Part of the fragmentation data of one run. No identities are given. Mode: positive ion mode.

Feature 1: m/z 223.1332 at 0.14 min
81.0706  30; 93.0704  39; 99.0446  48; 107.0860  81; 109.1017  33; 135.1170  30; 149.0963  82; 163.1118  47; 205.1221  43; 223.1310  100

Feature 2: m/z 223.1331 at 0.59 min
99.0446  46; 107.0859  77; 121.1014  28; 135.1167  29; 149.0963  81; 159.1169  33; 163.1120  39; 177.1277  37; 205.1220  30; 223.1312  100

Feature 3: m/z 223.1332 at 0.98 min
93.0703  31; 99.0446  42; 107.0859  78; 135.1168  34; 149.0963  83; 159.1168  34; 163.1119  38; 199.9965  28; 205.1220  31; 223.1310  100

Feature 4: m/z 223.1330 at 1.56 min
93.0703  28; 99.0446  46; 107.0859  77; 135.1170  36; 149.0963  83; 163.1117  39; 176.9810  28; 199.9969  33; 205.1220  32; 223.1315  100

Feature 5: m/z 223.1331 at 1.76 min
99.0446  39; 107.0860  75; 135.1170  39; 149.0962  88; 159.1170  32; 163.1121  40; 176.9809  29; 199.9973  34; 205.1221  32; 223.1312  100

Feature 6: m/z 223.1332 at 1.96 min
99.0446  36; 107.0859  83; 135.1170  40; 149.0964  96; 163.1120  46; 176.9808  38; 177.1278  39; 199.9969  40; 205.1215  35; 223.1311  100

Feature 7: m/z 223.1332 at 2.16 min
93.0704  27; 99.0445  38; 107.0861  65; 135.1170  33; 149.0964  67; 163.1116  35; 176.9810  27; 199.9964  31; 205.1219  32; 223.1309  100

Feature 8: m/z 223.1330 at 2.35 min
93.0703  21; 99.0445  32; 107.0859  61; 135.1169  28; 149.0962  57; 163.1120  29; 176.9807  23; 199.9967  26; 205.1225  25; 223.1317  100

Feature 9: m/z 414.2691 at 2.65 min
70.0744  7; 80.9484  26; 82.9456  21; 153.9188  7; 185.1289  34; 186.1323  36; 318.9596  6; 396.3708  14; 414.2686  100

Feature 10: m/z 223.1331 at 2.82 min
81.0706  22; 95.0861  23; 99.0446  32; 107.0859  64; 135.1169  33; 149.0962  54; 163.1119  36; 199.9964  31; 205.1213  22; 223.1319  100

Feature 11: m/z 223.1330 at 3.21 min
99.0446  39; 107.0860  70; 135.1172  29; 149.0963  76; 159.1169  28; 163.1116  33; 177.1274  32; 199.9967  36; 205.1218  32; 223.1309  100

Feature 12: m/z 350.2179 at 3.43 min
54.9298  3; 59.0496  4; 80.9485  100; 82.9454  28; 89.0604  4; 157.9095  4; 250.8028  6; 252.2346  3

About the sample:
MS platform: Q Exactive
Study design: Mouse fecal samples from ApoE knockout mice were analysed by LC-MS/MS to validate novel bile acid conjugates annotated by the COSMIC workflow. Runs include synthetic bile acid standards, fecal samples and samples spiked with standards.
Sample: run type: standard; material: phenylalanine-conjugated bile acid standard
Title: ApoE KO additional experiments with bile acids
